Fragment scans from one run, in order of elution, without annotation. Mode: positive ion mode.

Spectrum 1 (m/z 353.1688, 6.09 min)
strong (>30%): 165.0479
medium (5-30%): 189.1268 166.0513 162.1008 161.0969 149.0966 146.0735
weak (<5%): 167.0475 133.1012 133.0654 131.0579 121.0656 105.0678 95.0846 93.0708 91.0552 81.0706

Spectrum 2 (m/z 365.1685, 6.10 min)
strong (>30%): 165.0483
medium (5-30%): 202.1322 201.1275 173.0970 167.0431 166.0506
weak (<5%): 145.0642 137.0595 79.0546

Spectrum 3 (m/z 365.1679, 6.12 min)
strong (>30%): 201.1275 165.0479
medium (5-30%): 173.0964 166.0503 145.0647
weak (<5%): 202.1306 199.1127 171.0791 167.0425 158.0694 146.0669 144.0542 121.1007 107.0770

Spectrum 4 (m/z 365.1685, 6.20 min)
strong (>30%): 201.1277 165.0483
medium (5-30%): 173.0954 166.0511 145.0649
weak (<5%): 202.1300 167.0444 158.0750

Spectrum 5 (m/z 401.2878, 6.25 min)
strong (>30%): 401.2876 264.2684
medium (5-30%): 282.2804 265.2705
weak (<5%): 354.2960 283.2769 235.0927 165.0467 135.0833 115.9632 109.1004 82.0665

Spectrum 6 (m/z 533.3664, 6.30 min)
strong (>30%): 533.3665
medium (5-30%): 531.3134 165.0483
weak (<5%): 516.3655 211.0924 166.0458 123.0436

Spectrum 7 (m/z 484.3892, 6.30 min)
strong (>30%): 484.3889 133.0760
medium (5-30%): 389.2399 237.1086 183.0600 171.0337 134.0792 123.0392
weak (<5%): 295.1429 267.1243 164.0418

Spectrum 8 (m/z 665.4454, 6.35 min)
strong (>30%): 665.4478
medium (5-30%): 663.4327
weak (<5%): 663.3621

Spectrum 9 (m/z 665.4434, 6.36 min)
strong (>30%): 665.4461 663.4225
medium (5-30%): 357.1426 295.1102
weak (<5%): 337.1697 292.0914 253.1008 223.1023 138.1041 137.0555

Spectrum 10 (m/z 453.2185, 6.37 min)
strong (>30%): 421.1936
medium (5-30%): 453.2218 451.2311 423.1775 422.1967 406.1660 405.1596 388.1518 369.1326 351.1381 292.0916 237.1058 209.0752 165.0471 123.0394

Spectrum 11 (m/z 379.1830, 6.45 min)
strong (>30%): 215.1438 165.0491
medium (5-30%): 379.1856 262.1768 216.1469 207.0992 187.1103 167.0482 166.0522 159.0789 145.0687 123.0791
weak (<5%): 323.1453 237.1102 131.0853

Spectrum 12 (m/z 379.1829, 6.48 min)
strong (>30%): 215.1431 165.0479
medium (5-30%): 341.2045 335.1915 333.1632 317.1760 262.1815 216.1447 187.1111 167.0457 166.0511 159.0810 158.0730 145.0674 107.0515
weak (<5%): 237.1070 186.1014 172.0812

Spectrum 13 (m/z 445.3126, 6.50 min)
strong (>30%): 445.3122
medium (5-30%): 335.1895 165.0477
weak (<5%): 195.0665 193.0849 177.0877

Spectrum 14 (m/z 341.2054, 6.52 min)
strong (>30%): 262.2542
medium (5-30%): 282.2768 264.2691 263.2557 250.2566 107.0848
weak (<5%): 339.1161 323.1952 295.1258 283.2850 280.2622 265.2650 255.0900 165.0458 133.1021 93.0725 82.0679 79.0572

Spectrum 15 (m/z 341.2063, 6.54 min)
strong (>30%): 262.2531
medium (5-30%): 264.2680 263.2549 250.2527 82.0652
weak (<5%): 341.2113 339.1099 296.1289 282.2767 280.2594 165.0492 163.0378 149.1314 121.1018 107.0845 105.0742 95.0859

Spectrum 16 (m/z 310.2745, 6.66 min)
strong (>30%): 250.2521
medium (5-30%): 251.2561 238.2535
weak (<5%): 239.2521 139.0086 123.0444 121.1022 96.0826 93.0748 82.0651

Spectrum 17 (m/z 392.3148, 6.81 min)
strong (>30%): 392.3120 369.1955 351.1842 333.1723
medium (5-30%): 390.2906 390.2410 335.2194 223.0910 165.0481

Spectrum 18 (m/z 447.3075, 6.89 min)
strong (>30%): 273.2222 165.0486
medium (5-30%): 419.1783 401.1761 255.2107 167.0494 166.0473
weak (<5%): 445.2966 411.2925 274.2264 256.2145 237.1112 161.1299 150.0231 133.0999 123.0408 121.0624 119.0839

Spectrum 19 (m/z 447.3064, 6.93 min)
strong (>30%): 165.0489
medium (5-30%): 419.1729 401.1638 383.1617 365.1451 273.2179 255.2064 211.0982 166.0516 163.0336

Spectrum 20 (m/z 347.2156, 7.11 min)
strong (>30%): 347.2146 165.0479 164.0399
medium (5-30%): 167.0463 166.0503 163.0307
weak (<5%): 157.0139 132.0691 107.0815 67.0564

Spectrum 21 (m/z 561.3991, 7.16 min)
strong (>30%): 561.3999
medium (5-30%): 385.1773
weak (<5%): 541.2556 514.2688 513.2606 457.2037 395.2086 321.2286 209.0781 181.0807 163.0775 123.0776

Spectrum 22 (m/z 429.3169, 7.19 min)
strong (>30%): 429.3173
medium (5-30%): 165.0473
weak (<5%): 355.2101 340.2230 324.3237 321.2079 295.1032 151.1120

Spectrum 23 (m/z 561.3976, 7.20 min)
strong (>30%): 561.3981
medium (5-30%): 541.2675 513.2620 386.1807 385.1757 193.0832
weak (<5%): 462.3277 181.0834

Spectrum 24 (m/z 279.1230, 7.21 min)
strong (>30%): 164.0400
medium (5-30%): 218.1655 215.1422 165.0462 163.0340 153.0252 136.0241 111.0814 107.0823 106.0663 81.0712

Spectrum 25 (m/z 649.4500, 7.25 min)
strong (>30%): 649.4514
weak (<5%): 591.3092 343.2298 165.0475 123.0452

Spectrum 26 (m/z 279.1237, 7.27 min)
strong (>30%): 165.0473 164.0403
medium (5-30%): 215.1426 187.1122 166.0363 163.0311 131.0602
weak (<5%): 264.1396 247.1190 106.0638 83.0881

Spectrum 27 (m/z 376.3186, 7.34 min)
strong (>30%): 376.3180
medium (5-30%): 321.2060 165.0497 163.0734

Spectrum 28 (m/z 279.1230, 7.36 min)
strong (>30%): 164.0397
medium (5-30%): 215.1454 165.0473 163.0335 132.0675 95.0887
weak (<5%): 166.0372 131.0609 109.1020

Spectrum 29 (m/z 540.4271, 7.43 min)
strong (>30%): 340.3217 283.2643
medium (5-30%): 540.4296 366.3347 341.3236 284.2668 123.1162 102.0926
weak (<5%): 342.3261 300.2899 251.1247 221.1159 195.0985 181.0848 163.0702

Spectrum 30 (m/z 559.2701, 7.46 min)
strong (>30%): 541.2556 514.2676 513.2627 457.1986
medium (5-30%): 543.2598 542.2616 523.2438 515.2667 499.2407 485.2669 458.2007 431.1899 393.2010 281.0771 211.0948 181.0874 165.0489 137.0953

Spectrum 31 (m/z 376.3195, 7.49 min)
strong (>30%): 376.3176
medium (5-30%): 165.0498 163.0318
weak (<5%): 343.2177 319.1917 109.0673

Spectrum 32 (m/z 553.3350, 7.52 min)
strong (>30%): 553.3349
medium (5-30%): 551.3463 550.3338 441.2096 393.1993 335.2290 295.1572 191.0658 165.0487 123.0401
weak (<5%): 281.0767 253.1426 253.1021 191.1428 121.0635 107.0868

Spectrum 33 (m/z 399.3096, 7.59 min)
strong (>30%): 399.3078
medium (5-30%): 397.1922 343.2166 269.1333 209.0803 167.0699 165.0502 124.0887 109.1016 80.9482
weak (<5%): 123.0431

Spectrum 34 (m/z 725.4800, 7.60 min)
strong (>30%): 725.4808
medium (5-30%): 723.3706 722.5205 374.3030 335.1456 237.1090
weak (<5%): 367.1835 177.0882

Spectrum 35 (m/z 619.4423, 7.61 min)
strong (>30%): 619.4382 558.0163 540.0070 477.9894
medium (5-30%): 541.0118 475.9943 457.9809 455.9856 415.9726 413.9752 393.9701 353.9580 351.9572 331.9546 289.9445 269.9360
weak (<5%): 395.9697 309.9519

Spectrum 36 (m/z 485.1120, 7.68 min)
strong (>30%): 485.1094 123.1213 123.0414
medium (5-30%): 482.3154 408.2791 351.1832 235.1278 223.0936 178.0882 123.0799 121.0655

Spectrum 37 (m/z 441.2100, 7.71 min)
strong (>30%): 377.3299 376.3172 295.1506 267.1245 255.1221 251.1229 250.1785 237.1066 193.0813 181.0826 165.0518 123.0802 123.0443
medium (5-30%): 200.1191 123.1201

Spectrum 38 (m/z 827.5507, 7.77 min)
strong (>30%): 827.5493
medium (5-30%): 209.0780
weak (<5%): 441.2103 295.1136

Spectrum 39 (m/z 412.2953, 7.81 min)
strong (>30%): 376.3195
medium (5-30%): 377.3226 331.2145 313.2033 223.0956 181.0817 123.0431
weak (<5%): 353.2729 299.1083 165.0445

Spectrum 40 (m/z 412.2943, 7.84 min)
strong (>30%): 376.3185
medium (5-30%): 377.3222 331.2155 313.2071 295.1913 223.0921 183.0636 165.0485 123.0430
weak (<5%): 237.1057 209.0753 109.1034

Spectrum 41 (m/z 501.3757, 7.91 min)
strong (>30%): 501.3779
medium (5-30%): 237.1067
weak (<5%): 498.8218 498.3147 369.2220 311.1514 277.1795 269.1381 253.1476 252.1319 198.0551 193.0831 123.0426

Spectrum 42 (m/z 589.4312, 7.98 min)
strong (>30%): 589.4296
medium (5-30%): 123.0414
weak (<5%): 488.3354 376.3177 251.1208 248.0823 223.0887 211.0937 197.0753 193.0869 137.0566

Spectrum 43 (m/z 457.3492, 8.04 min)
strong (>30%): 457.3505
medium (5-30%): 137.0590 123.0425
weak (<5%): 455.2356 295.1533 267.1218 237.1127 209.0775 197.0802 183.0645 179.0695 165.0465 155.0677 139.0739 122.0700

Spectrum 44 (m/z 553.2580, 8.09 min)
strong (>30%): 553.2535
medium (5-30%): 551.6423 551.3552 550.6274 550.3408 419.1812 311.1454 307.1524 295.1525 263.1245 251.1243 237.1088 209.0792 205.0794 195.0987 165.0493 123.0456 109.1031

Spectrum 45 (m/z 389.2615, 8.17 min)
strong (>30%): 389.2613 165.0475 164.0399
medium (5-30%): 166.0502
weak (<5%): 333.1656 225.0411 167.0393 163.0372 123.0419 105.8984 95.0856

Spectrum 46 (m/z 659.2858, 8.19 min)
strong (>30%): 659.2899
medium (5-30%): 337.1624 325.1505 309.1662 223.0952 209.0809 197.0761
weak (<5%): 283.1142 281.1430

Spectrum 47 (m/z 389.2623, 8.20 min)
strong (>30%): 389.2611 165.0476 164.0419
medium (5-30%): 166.0484
weak (<5%): 167.0439 149.0224 132.0678 123.0427

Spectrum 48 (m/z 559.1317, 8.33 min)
strong (>30%): 559.1331
medium (5-30%): 237.1085 209.0780 123.0438
weak (<5%): 557.4150 556.3558 283.1177 239.1296 223.0653 210.1898 197.0776 195.0983 179.0669 124.0918

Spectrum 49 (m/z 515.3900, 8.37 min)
strong (>30%): 515.3931
medium (5-30%): 513.2706 512.8268 512.5125 512.3271 325.1586 311.1438 295.1215 237.1143 221.1129 209.0793 205.0833 197.0791 194.0905 181.0841 123.0807 123.0421 97.0661

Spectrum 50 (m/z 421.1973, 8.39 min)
strong (>30%): 421.1939
medium (5-30%): 419.2718 393.1993 165.0472
weak (<5%): 394.1990 391.1513 377.1646 373.2661 349.1575 321.1066 308.0985 237.1086 235.0970 193.0852 179.0706 163.0325 158.9636 133.1023

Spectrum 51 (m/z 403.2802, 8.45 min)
strong (>30%): 403.2784 165.0477 164.0405
medium (5-30%): 166.0502 163.0335
weak (<5%): 255.1226 167.0402 107.0766

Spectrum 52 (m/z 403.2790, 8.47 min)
strong (>30%): 403.2775 165.0483 164.0392
medium (5-30%): 197.0823 167.0442 166.0463
weak (<5%): 181.0420 107.0730

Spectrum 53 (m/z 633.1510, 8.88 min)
strong (>30%): 633.1489
medium (5-30%): 631.4487 357.0629 329.1605 255.1209 237.1092 195.1000 184.8856 123.0407
weak (<5%): 631.4059 385.1869 356.0807 295.1533 287.0096 223.0584 209.0831 197.0797 137.0552

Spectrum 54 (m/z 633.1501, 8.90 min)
strong (>30%): 633.1500
medium (5-30%): 357.0668 123.0424
weak (<5%): 377.2702 355.0727 351.1758 299.0612 295.1517 255.1229 253.1020 237.1093 224.0740 223.0647 209.0760 197.0768 195.0995 181.0870 165.0483

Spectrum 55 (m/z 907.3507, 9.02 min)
strong (>30%): 907.3516
weak (<5%): 295.1602 283.1202 255.1255 195.0976 181.0835 137.0579

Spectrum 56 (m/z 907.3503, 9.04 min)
strong (>30%): 907.3508
weak (<5%): 471.2184 351.1833 350.2109 253.1025 179.1055 123.0414

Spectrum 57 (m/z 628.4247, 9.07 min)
strong (>30%): 291.0899
medium (5-30%): 293.0827 292.0936 279.0900
weak (<5%): 628.4167 323.1471 281.0869 237.1061 227.1286 223.0931 204.0421 195.1012 193.0839 181.0844 168.0097 137.0565 123.0413 106.0670

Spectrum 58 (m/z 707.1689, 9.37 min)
strong (>30%): 707.1699
medium (5-30%): 705.3638 329.1568 123.0407
weak (<5%): 704.5306 517.4377 323.1472 311.1448 299.0717 295.1575 267.1197 237.1116 211.0977 197.0786 195.0963 181.0851 138.0661 137.0574

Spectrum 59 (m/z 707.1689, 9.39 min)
strong (>30%): 707.1680
weak (<5%): 705.4691 705.3898 385.1871 371.1658 367.1715 357.0681 356.0634 311.1463 301.0628 300.0598 293.1725 209.0815 197.0757 195.0973 181.0850 179.1073 123.0425

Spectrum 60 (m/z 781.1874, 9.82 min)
strong (>30%): 781.1888
weak (<5%): 381.1888 369.1888 357.0669 356.0652 355.0688 323.1427 251.1198 237.1116 223.0916 223.0613 197.0780 195.0998 183.0632 181.0831 137.0591 123.0419 103.0135

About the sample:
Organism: Ceratotherium simum simum
Instrument: maXis
Study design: Serum metabolomes of three rhinoceros species (black, greater one-horned, southern white) were profiled by untargeted LC-MS/MS. Serum was analysed undigested and after in vitro digestion, with blanks, pools and standards as controls.
Preparation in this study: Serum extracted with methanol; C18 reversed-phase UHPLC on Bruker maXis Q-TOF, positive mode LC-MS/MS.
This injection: material: serum; extract: methanol; treatment: digested
Study: SD Zoo - Rhino serum - 2020
